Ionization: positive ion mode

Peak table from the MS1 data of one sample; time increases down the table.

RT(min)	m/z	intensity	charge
15.21	623.642	1.2e1	-
15.21	282.918	7.1e0	-
15.21	116.977	4.1e0	-
15.22	508.488	2.5e1	-
15.22	494.475	2.3e1	-
15.22	156.998	2.2e1	-
15.22	286.914	2.0e1	-
15.22	313.283	1.7e1	-
15.22	136.028	1.1e1	-
15.22	466.459	1.0e1	-
15.22	102.509	9.1e0	-
15.23	562.552	3.3e1	-
15.23	592.599	3.3e1	-
15.23	113.971	2.2e1	-
15.23	674.667	1.9e1	-
15.23	515.359	7.9e0	-
15.24	632.614	2.8e1	-
15.24	594.606	2.5e1	-
15.24	103.962	1.5e1	-
15.24	584.515	1.1e1	-
15.25	566.572	3.9e1	-
15.25	526.550	3.2e1	-
15.25	548.529	3.0e1	-
15.25	634.643	2.1e1	-
15.25	558.514	1.4e1	-
15.25	642.600	1.3e1	-
15.25	155.000	1.2e1	-
15.25	564.550	3.3e1	-
15.25	662.670	2.6e1	-
15.25	639.646	1.4e1	-
15.25	185.996	1.4e1	-
15.25	149.031	1.3e1	-
15.25	486.894	6.1e0	-
15.25	185.119	5.1e0	-
15.26	284.925	4.2e1	-
15.26	145.965	4.1e1	-
15.26	534.521	3.3e1	-
15.26	618.606	3.0e1	-
15.26	156.993	2.7e1	-
15.26	608.619	2.6e1	-
15.26	114.023	2.6e1	-
15.26	563.543	2.1e1	-
15.26	224.994	2.1e1	-
15.26	514.552	1.6e1	-
15.26	109.522	1.0e1	-
15.26	288.905	7.1e0	-
15.26	116.977	4.1e0	-
15.27	604.590	2.7e1	-
15.27	602.568	2.3e1	-
15.27	551.543	1.8e1	-
15.27	530.483	1.1e1	-
15.27	444.841	5.9e0	-
15.28	142.997	3.5e1	-
15.28	413.278	8.1e0	-
15.29	636.658	2.9e1	-
15.29	590.588	2.5e1	-
15.29	102.513	1.4e1	-
15.30	534.513	4.1e1	-
15.30	256.924	2.9e1	-
15.30	110.023	2.5e1	-
15.30	313.912	2.4e1	-
15.30	549.549	1.6e1	-
15.30	111.286	4.1e0	-
15.31	101.014	3.6e1	-
15.31	624.649	3.3e1	-
15.31	146.989	2.2e1	-
15.31	584.514	1.4e1	-
15.31	704.716	1.3e1	-
15.31	555.565	1.2e1	-
15.31	606.604	3.6e1	-
15.31	575.537	1.6e1	-
15.31	586.540	1.4e1	-
15.31	927.245	1.4e1	-
15.31	302.908	1.4e1	-
15.32	592.591	3.1e1	-
15.32	520.497	2.9e1	-
15.32	609.617	2.0e1	-
15.32	532.508	1.9e1	-
15.32	523.515	1.6e1	-
15.32	158.992	1.0e1	-
15.32	402.834	8.1e0	-
15.33	115.974	4.3e1	-
15.33	678.668	1.6e1	-
15.34	538.540	4.2e1	-
15.34	650.665	2.8e1	-
15.34	100.964	2.0e1	-
15.34	535.497	1.8e1	-
15.35	566.583	3.2e1	-
15.35	574.546	3.2e1	-
15.35	560.529	2.7e1	-
15.35	551.549	2.1e1	-
15.35	498.508	2.0e1	-
15.35	101.972	1.3e1	-
15.35	112.121	1.2e1	-
15.35	571.596	7.1e0	-
15.36	536.532	3.9e1	-
15.36	552.555	3.9e1	-
15.36	554.567	3.3e1	-
15.36	114.022	2.3e1	-
15.36	607.611	2.0e1	-
